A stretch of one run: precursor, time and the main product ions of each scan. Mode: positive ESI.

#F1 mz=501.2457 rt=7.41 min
95.0851(0.86)
107.0848(0.80)
119.0851(0.96)
123.0797(0.87)
135.0797(0.88)
137.0955(0.82)
149.0956(1.00)
159.1160(0.78)
161.0955(0.92)
187.1108(0.89)

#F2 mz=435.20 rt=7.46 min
95.0853(0.25)
107.0849(0.25)
109.0643(0.25)
119.0849(0.25)
123.0798(0.27)
145.1010(0.28)
149.0958(0.28)
161.0953(0.27)
417.1843(0.34)
435.2012(1.00)

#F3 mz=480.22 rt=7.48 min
107.0852(0.55)
119.0852(0.45)
133.1005(0.45)
167.1060(0.61)
399.2178(0.56)
417.2316(0.51)
427.2087(0.70)
445.1777(0.58)
445.2261(1.00)
463.2421(0.47)

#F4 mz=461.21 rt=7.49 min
95.0850(0.76)
107.0851(0.85)
109.0644(0.84)
119.0851(0.73)
121.1005(0.72)
123.0798(0.69)
133.1006(1.00)
135.0799(0.67)
147.0797(0.71)
149.0954(0.66)

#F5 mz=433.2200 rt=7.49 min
107.0850(0.91)
109.0647(0.73)
119.0849(1.00)
121.1008(0.78)
123.0801(0.76)
135.0798(0.98)
135.1158(0.83)
145.1001(0.76)
187.1112(0.84)
415.2113(0.93)

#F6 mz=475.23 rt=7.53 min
107.0849(0.85)
109.0644(0.78)
119.0850(1.00)
121.1009(0.92)
123.0800(0.95)
133.1006(0.83)
135.0798(0.98)
147.0797(0.77)
149.0957(0.83)
161.0956(0.87)

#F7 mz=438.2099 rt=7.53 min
95.0849(0.48)
343.1552(0.53)
343.1840(0.52)
357.2048(0.56)
375.1766(0.62)
385.2013(0.74)
389.1554(0.48)
403.1657(1.00)
403.2179(0.96)
421.1773(0.74)

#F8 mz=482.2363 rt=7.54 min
107.0849(0.54)
121.1005(0.48)
123.0799(0.45)
387.1763(0.49)
401.1920(0.51)
415.1723(0.47)
429.2337(0.65)
447.1912(1.00)
447.2414(0.55)
465.2103(0.49)

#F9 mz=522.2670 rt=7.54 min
95.0852(0.49)
107.0850(0.58)
121.1007(0.50)
135.0802(0.49)
173.0959(0.58)
177.0901(0.48)
187.1104(0.46)
441.2266(0.44)
487.2280(1.00)
505.2461(0.57)

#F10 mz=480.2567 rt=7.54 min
95.0851(0.53)
107.0852(0.45)
119.0849(0.49)
121.1006(0.50)
133.1010(0.50)
135.0797(0.61)
399.2189(0.48)
427.2086(0.71)
445.2251(1.00)
463.2392(0.43)

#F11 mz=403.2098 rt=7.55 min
95.0851(0.25)
109.0644(0.26)
119.0849(0.26)
325.1424(0.25)
325.1792(0.29)
339.1949(0.24)
343.1900(0.27)
385.1581(0.27)
385.1999(0.43)
403.2119(1.00)

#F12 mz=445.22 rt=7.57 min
109.0642(0.90)
121.1005(0.97)
133.1007(0.88)
135.0802(1.00)
149.0954(0.87)
161.0960(0.92)
175.1116(0.95)
185.1294(0.93)
231.1008(0.97)
427.2108(0.87)

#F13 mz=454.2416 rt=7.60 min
107.0850(0.45)
341.1740(0.51)
359.1848(0.53)
373.1990(0.49)
387.1815(0.49)
391.1697(0.55)
401.1918(0.71)
405.1967(0.48)
419.1638(0.54)
419.2085(1.00)

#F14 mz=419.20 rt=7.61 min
93.0696(0.70)
107.0852(0.84)
109.0643(1.00)
149.0956(0.71)
155.0251(0.75)
173.0958(0.81)
341.1731(0.85)
383.2216(0.71)
401.1908(0.94)
401.2388(0.82)

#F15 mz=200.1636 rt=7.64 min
81.0697(1.00)
85.0645(0.55)
95.0851(0.94)
105.0694(0.15)
119.0850(0.17)
121.1007(0.14)
123.1163(0.17)
147.1162(0.63)
165.1268(0.46)
183.1372(0.22)

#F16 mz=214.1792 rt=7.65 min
81.0697(0.34)
95.0852(0.12)
105.0695(0.12)
119.0850(0.12)
121.1007(0.10)
147.1162(0.28)
165.1268(0.13)
182.1532(0.21)
197.1528(0.14)
214.1793(1.00)

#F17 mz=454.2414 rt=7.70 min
121.1004(0.40)
341.1739(0.49)
359.1861(0.47)
373.2002(0.62)
387.1816(0.41)
401.1917(0.59)
405.1946(0.48)
419.1627(0.42)
419.2091(1.00)
437.2242(0.41)

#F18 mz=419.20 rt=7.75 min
107.0851(0.32)
109.0646(0.35)
173.0957(0.31)
300.1242(0.45)
317.1273(0.61)
341.1731(0.33)
387.2151(0.39)
401.1925(0.36)
401.2372(0.35)
419.2034(1.00)

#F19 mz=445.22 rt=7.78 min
81.0697(0.67)
95.0851(0.99)
107.0850(0.84)
109.0645(0.79)
157.1008(0.71)
159.1163(0.73)
161.0955(1.00)
173.0957(0.86)
177.0902(0.82)
427.2084(0.66)

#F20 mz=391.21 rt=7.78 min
99.0436(0.40)
133.1006(0.32)
135.0796(0.39)
149.0229(0.62)
161.0954(0.37)
355.1886(0.35)
359.1845(0.53)
373.1596(0.33)
373.2020(0.44)
391.2092(1.00)

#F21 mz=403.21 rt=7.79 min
81.0697(0.24)
107.0850(0.29)
109.0645(0.23)
119.0852(0.25)
283.1311(0.28)
325.1779(0.32)
343.1890(0.24)
385.1974(0.57)
385.2369(0.23)
403.2109(1.00)

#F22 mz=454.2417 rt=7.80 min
107.0848(0.43)
121.1007(0.49)
149.0958(0.42)
341.1738(0.46)
359.1841(0.67)
373.1989(0.51)
387.1798(0.55)
401.1922(0.65)
419.2068(1.00)
437.2260(0.46)

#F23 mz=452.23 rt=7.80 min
95.0850(0.56)
357.1680(0.63)
371.1812(0.57)
385.1600(0.51)
389.1926(0.60)
399.2215(0.57)
403.1737(0.74)
417.1800(1.00)
417.2274(0.91)
435.1952(0.80)

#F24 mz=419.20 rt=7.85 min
107.0851(0.47)
109.0646(0.37)
121.1006(0.46)
133.1006(0.40)
135.0800(0.36)
145.1007(0.45)
341.1730(0.42)
401.1855(0.50)
401.2385(0.75)
419.2051(1.00)

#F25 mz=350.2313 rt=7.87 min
111.0799(0.12)
119.0850(0.08)
133.1006(0.12)
161.0956(0.09)
175.1109(0.13)
255.1734(0.12)
287.1988(0.22)
297.1830(0.19)
315.1938(0.50)
333.2044(1.00)

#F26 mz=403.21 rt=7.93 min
107.0848(0.28)
119.0853(0.30)
161.0953(0.26)
163.0742(0.27)
189.0899(0.36)
297.1830(0.26)
325.1783(0.28)
357.2044(0.26)
385.1984(0.44)
403.2097(1.00)

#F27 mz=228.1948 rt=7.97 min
81.0697(0.38)
83.0853(0.38)
95.0852(1.00)
97.1008(0.27)
109.1008(0.62)
119.0850(0.20)
133.1005(0.24)
175.1474(0.74)
193.1578(0.31)
228.1950(0.14)

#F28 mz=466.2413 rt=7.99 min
107.0848(0.55)
121.1006(0.56)
123.0798(0.48)
149.0956(0.56)
353.1736(0.57)
371.1829(0.49)
413.2408(0.60)
431.2000(1.00)
431.2463(0.58)
449.2156(0.49)

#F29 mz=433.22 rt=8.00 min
83.0489(0.70)
95.0853(0.84)
121.1006(0.70)
123.0800(0.68)
133.1008(0.90)
135.0799(0.71)
291.1846(0.96)
361.1876(0.90)
415.2046(1.00)
415.2483(0.70)

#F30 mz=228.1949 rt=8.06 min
81.0697(0.41)
83.0853(0.37)
95.0851(1.00)
97.1008(0.27)
109.1007(0.65)
119.0850(0.19)
133.1005(0.23)
175.1474(0.76)
193.1578(0.30)
228.1949(0.14)

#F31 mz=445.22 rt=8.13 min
95.0853(0.24)
107.0849(0.26)
121.1004(0.25)
123.0801(0.22)
135.0800(0.21)
149.0957(0.21)
161.0953(0.22)
381.2040(0.19)
427.2077(0.28)
445.2266(1.00)

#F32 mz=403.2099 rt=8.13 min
123.1163(0.33)
151.1113(0.42)
207.1005(0.29)
235.0952(0.43)
247.0949(0.32)
253.1047(0.28)
357.2051(0.27)
385.1154(0.28)
385.1989(0.74)
403.2096(1.00)

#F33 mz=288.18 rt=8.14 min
83.0855(0.01)
116.0524(0.13)
172.1148(0.14)
206.1024(0.09)
288.1800(1.00)

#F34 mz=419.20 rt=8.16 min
93.0695(0.13)
107.0850(0.19)
119.0851(0.14)
121.1005(0.15)
135.0799(0.13)
187.1109(0.14)
341.1734(0.14)
383.2213(0.14)
401.1888(0.21)
419.2038(1.00)

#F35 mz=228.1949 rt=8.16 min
81.0697(0.40)
83.0853(0.37)
95.0851(1.00)
97.1007(0.27)
109.1007(0.67)
119.0850(0.20)
133.1005(0.23)
175.1473(0.76)
193.1578(0.32)
228.1949(0.14)

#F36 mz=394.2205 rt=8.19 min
121.0646(0.16)
133.0643(1.00)
135.0799(0.23)
145.0643(0.95)
147.0798(0.57)
163.0748(0.36)
195.1008(0.26)
331.1886(0.16)
359.1836(0.28)
377.1955(0.29)

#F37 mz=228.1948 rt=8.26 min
81.0697(0.41)
83.0853(0.38)
95.0851(1.00)
97.1008(0.27)
109.1007(0.69)
119.0850(0.20)
133.1006(0.24)
147.1162(0.14)
175.1474(0.76)
193.1577(0.32)

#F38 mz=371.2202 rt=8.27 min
135.0798(0.50)
149.0955(0.27)
197.0950(0.07)
211.1109(0.09)
321.1831(0.17)
325.1783(0.15)
339.1942(0.07)
353.1740(0.05)
353.2099(1.00)
371.2206(0.21)

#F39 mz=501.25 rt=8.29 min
93.0696(0.18)
95.0851(0.20)
107.0851(0.25)
119.0851(0.27)
121.1009(0.24)
123.0799(0.20)
133.1009(0.25)
203.1053(0.18)
483.2355(0.24)
501.2498(1.00)

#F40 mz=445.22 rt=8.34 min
95.0849(0.18)
109.0642(0.22)
121.1005(0.20)
135.0796(0.20)
145.1004(0.19)
149.0953(0.19)
399.2140(0.20)
427.2014(0.28)
427.2473(0.23)
445.2222(1.00)

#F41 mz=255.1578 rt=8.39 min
95.0851(0.05)
109.1007(0.16)
125.0955(0.04)
137.0955(0.06)
139.0747(0.12)
149.1319(0.12)
151.1475(0.11)
167.1423(0.09)
195.1371(1.00)
255.1577(0.09)

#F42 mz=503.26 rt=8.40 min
95.0852(0.43)
109.0643(0.40)
119.0851(0.43)
123.0801(0.47)
133.1005(0.43)
145.1003(0.41)
161.0959(0.57)
173.0952(0.40)
187.1108(0.43)
503.2646(1.00)

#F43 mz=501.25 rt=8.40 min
95.0852(0.22)
107.0849(0.27)
119.0851(0.19)
121.1007(0.27)
133.1006(0.20)
135.1162(0.23)
149.0953(0.28)
161.0957(0.19)
173.0954(0.19)
501.2477(1.00)

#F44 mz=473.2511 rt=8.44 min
95.0851(0.26)
107.0850(0.33)
119.0850(0.28)
121.1005(0.33)
133.1006(0.30)
135.0799(0.25)
145.1005(0.26)
225.1950(0.25)
455.2392(0.30)
473.2523(1.00)

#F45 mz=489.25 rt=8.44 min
95.0852(0.32)
105.0694(0.31)
109.1008(0.28)
119.0851(0.35)
121.1007(0.42)
135.0798(0.33)
147.1164(0.28)
213.1254(0.29)
471.2317(0.39)
489.2540(1.00)

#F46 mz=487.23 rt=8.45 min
95.0851(0.28)
105.0332(0.28)
119.0848(0.29)
121.1005(0.31)
133.1005(0.31)
135.0797(0.30)
159.1164(0.28)
161.0954(0.36)
175.1107(0.28)
487.2258(1.00)

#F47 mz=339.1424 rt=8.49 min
193.0486(0.29)
207.0643(0.25)
211.0589(0.03)
219.1007(0.11)
247.0954(0.06)
265.1057(1.00)
321.1314(0.10)
339.1420(0.07)

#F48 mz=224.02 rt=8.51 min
148.0209(0.11)
162.0365(0.11)
166.9850(0.12)
167.9929(0.22)
179.9928(0.02)
181.0006(0.05)
182.0084(0.16)
190.0310(0.02)
191.0389(0.03)
224.0190(1.00)

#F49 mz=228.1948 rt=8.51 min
81.0697(0.22)
83.0853(0.09)
95.0851(0.39)
119.0851(0.13)
133.1005(0.12)
161.1318(0.19)
179.1422(0.09)
196.1687(0.24)
211.1685(0.13)
228.1949(1.00)

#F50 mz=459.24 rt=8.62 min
107.0852(0.28)
119.0850(0.24)
135.0797(0.19)
145.1004(0.28)
147.1161(0.20)
149.0957(0.21)
161.0954(0.20)
175.1107(0.21)
441.2216(0.23)
459.2420(1.00)

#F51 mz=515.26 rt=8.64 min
95.0852(0.87)
119.0848(0.77)
121.1006(1.00)
123.0794(0.78)
149.0952(0.82)
159.1163(0.79)
161.0952(0.82)
171.1158(0.82)
191.1051(0.83)
497.2509(0.79)

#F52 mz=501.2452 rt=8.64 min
95.0852(0.25)
107.0851(0.23)
119.0850(0.19)
121.1006(0.27)
123.0796(0.19)
133.1007(0.19)
135.0800(0.20)
145.1006(0.21)
177.0902(0.20)
501.2456(1.00)

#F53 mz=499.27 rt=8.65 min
97.0644(0.71)
107.0848(1.00)
109.1007(0.76)
119.0854(0.62)
121.1007(0.83)
133.1008(0.83)
135.0799(0.78)
149.0957(0.82)
163.1117(0.62)
213.1265(0.66)

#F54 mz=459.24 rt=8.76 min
107.0850(0.43)
119.0850(0.41)
121.1007(0.48)
135.0796(0.42)
149.0954(0.38)
159.1162(0.37)
161.0957(0.42)
173.1318(0.38)
441.2213(0.38)
459.2435(1.00)

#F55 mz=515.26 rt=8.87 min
107.0849(0.89)
119.0848(0.89)
121.1005(1.00)
123.0795(0.72)
133.1006(0.89)
135.0798(0.80)
145.1005(0.75)
147.1163(0.96)
159.1167(0.78)
161.0959(0.48)

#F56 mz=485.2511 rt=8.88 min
81.0697(0.70)
95.0854(0.80)
105.0331(0.75)
107.0852(1.00)
121.1006(0.84)
133.1004(0.72)
135.0800(0.80)
147.1161(0.91)
187.1110(0.70)
467.2398(0.92)

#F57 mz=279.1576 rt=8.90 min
109.1007(0.27)
173.1318(0.28)
201.1264(0.27)
219.1372(0.17)
229.1214(0.38)
233.1527(0.23)
243.1368(0.25)
247.1317(0.34)
261.1472(0.53)
279.1577(1.00)

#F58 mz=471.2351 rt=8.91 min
95.0852(0.16)
105.0330(0.22)
107.0852(0.16)
109.0643(0.16)
111.0801(0.16)
119.0847(0.19)
121.1007(0.20)
159.1160(0.18)
161.1309(0.12)
471.2379(1.00)

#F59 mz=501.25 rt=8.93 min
95.0852(0.29)
107.0852(0.27)
119.0849(0.22)
121.1005(0.20)
135.0804(0.18)
149.0956(0.22)
161.0959(0.18)
187.1107(0.21)
215.1057(0.21)
501.2427(1.00)

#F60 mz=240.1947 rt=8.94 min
81.0697(0.44)
83.0853(0.38)
95.0851(1.00)
97.1008(0.29)
109.1007(0.62)
133.1005(0.23)
175.1473(0.94)
193.1577(0.46)
222.1843(0.32)
240.1947(0.99)

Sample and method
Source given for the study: environmental samples
Instrument: Q Exactive
Sample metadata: extract: solid phase extraction (PPL), methanol; method: C18 reverse phase, positive mode, Q Exactive; material: soil dissolved organic matter; setting: Amazon rain-forest soil
Study: Soil DOM
